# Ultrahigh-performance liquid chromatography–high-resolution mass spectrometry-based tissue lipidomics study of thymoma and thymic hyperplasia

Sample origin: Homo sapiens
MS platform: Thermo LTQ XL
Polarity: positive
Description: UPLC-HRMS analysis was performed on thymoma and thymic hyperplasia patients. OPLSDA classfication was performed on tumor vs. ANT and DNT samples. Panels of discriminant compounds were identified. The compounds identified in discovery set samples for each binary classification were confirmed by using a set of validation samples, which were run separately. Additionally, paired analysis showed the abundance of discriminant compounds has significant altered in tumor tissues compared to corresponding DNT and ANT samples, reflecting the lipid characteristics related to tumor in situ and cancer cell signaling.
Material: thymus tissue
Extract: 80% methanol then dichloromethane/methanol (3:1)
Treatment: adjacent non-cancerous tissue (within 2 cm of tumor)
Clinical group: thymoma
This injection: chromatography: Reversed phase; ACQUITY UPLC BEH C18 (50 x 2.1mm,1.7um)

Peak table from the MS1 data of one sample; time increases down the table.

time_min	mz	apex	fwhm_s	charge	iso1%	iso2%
9.46	744.644	1.0e4	13	-	-	-
9.46	429.328	9.1e3	10	-	-	-
9.46	744.495	8.5e3	21	-	-	-
9.46	429.415	7.0e3	11	-	-	-
9.47	603.513	1.4e4	15	-	-	-
9.47	787.648	1.1e4	14	-	-	-
9.47	838.615	1.1e4	16	-	-	-
9.47	745.532	7.8e3	15	-	-	-
9.47	860.523	7.4e3	29	-	-	-
9.47	429.368	7.0e3	54	-	-	-
9.47	603.526	5.9e3	11	-	-	-
9.49	753.580	9.8e3	12	-	-	-
9.49	790.627	7.0e3	25	-	-	-
9.49	777.607	6.7e3	13	-	-	-
9.49	835.617	6.0e3	10	-	-	-
9.50	772.612	2.7e4	21	-	-	-
9.50	716.551	1.4e4	26	-	-	-
9.50	384.371	5.9e3	14	-	-	-
9.52	606.509	6.1e3	21	-	-	-
9.53	384.335	1.5e4	28	-	-	-
9.55	797.649	2.3e4	30	-	-	-
9.55	198.265	2.0e4	6	-	-	-
9.55	200.139	1.6e4	10	-	-	-
9.55	605.516	1.5e4	10	-	-	-
9.55	273.494	8.8e3	23	-	-	-
9.55	130.086	7.4e3	40	-	-	-
9.55	384.325	7.1e3	49	-	-	-
9.55	172.133	6.8e3	16	-	-	-
9.55	829.509	5.9e3	23	-	-	-
9.57	816.574	4.8e4	47	1	44	-
9.57	429.333	8.3e3	6	-	-	-
9.57	770.627	8.1e3	15	-	-	-
9.57	719.598	6.4e3	8	-	-	-
9.60	824.615	2.2e4	21	1	47	-
9.60	766.536	1.3e4	29	1	42	-
9.60	627.509	6.1e3	11	-	-	-
9.60	790.504	6.1e3	38	-	-	-
9.61	877.548	1.4e4	34	-	-	-
9.61	828.504	1.1e4	35	-	-	-
9.61	772.637	1.1e4	8	-	-	-
